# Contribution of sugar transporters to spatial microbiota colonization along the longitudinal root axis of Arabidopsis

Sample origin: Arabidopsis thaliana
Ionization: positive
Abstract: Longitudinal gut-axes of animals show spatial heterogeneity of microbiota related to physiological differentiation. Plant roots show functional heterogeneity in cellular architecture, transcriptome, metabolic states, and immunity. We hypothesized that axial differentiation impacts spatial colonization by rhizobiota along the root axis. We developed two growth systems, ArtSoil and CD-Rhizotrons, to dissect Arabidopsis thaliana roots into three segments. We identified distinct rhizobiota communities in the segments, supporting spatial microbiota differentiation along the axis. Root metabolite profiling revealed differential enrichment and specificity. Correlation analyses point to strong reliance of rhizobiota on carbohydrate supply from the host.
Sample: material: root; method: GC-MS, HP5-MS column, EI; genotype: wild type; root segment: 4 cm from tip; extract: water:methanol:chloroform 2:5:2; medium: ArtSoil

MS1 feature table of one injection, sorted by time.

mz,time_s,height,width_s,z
299.063,646,1.0e4,2,-
285.047,646,7.3e3,2,-
191.005,646,6.8e3,2,-
419.033,646,6.3e3,2,1
330.962,646,5.3e3,2,-
310.970,646,5.0e3,2,1
368.960,646,4.1e3,2,1
345.000,646,3.6e3,2,-
271.081,646,3.4e3,1,-
294.940,646,3.4e3,2,-
487.076,646,7.8e3,2,1
385.984,646,6.7e3,2,-
250.987,646,6.2e3,2,-
117.021,646,6.1e3,1,1
98.060,646,5.1e3,2,-
368.956,646,4.7e3,1,1
205.048,646,4.6e3,2,-
312.956,646,4.2e3,2,-
344.994,646,3.7e3,2,-
249.987,646,3.4e3,1,-
70.066,647,5.0e3,2,-
207.079,648,7.3e3,1,-
204.095,648,3.3e3,2,-
171.048,648,2.9e4,2,1
306.148,648,2.8e4,2,-
143.052,648,2.8e4,2,1
192.092,648,2.0e4,2,-
266.113,648,2.0e4,2,-
305.141,648,1.7e4,2,-
150.052,648,1.6e4,2,-
151.034,648,1.6e4,2,-
129.037,648,1.0e4,2,-
203.056,648,9.6e3,2,-
117.030,648,9.6e3,2,-
267.109,648,9.4e3,2,-
116.064,648,9.2e3,2,-
260.089,648,8.1e3,2,1
135.024,648,7.7e3,2,-
193.089,648,7.5e3,2,-
163.095,648,7.4e3,1,-
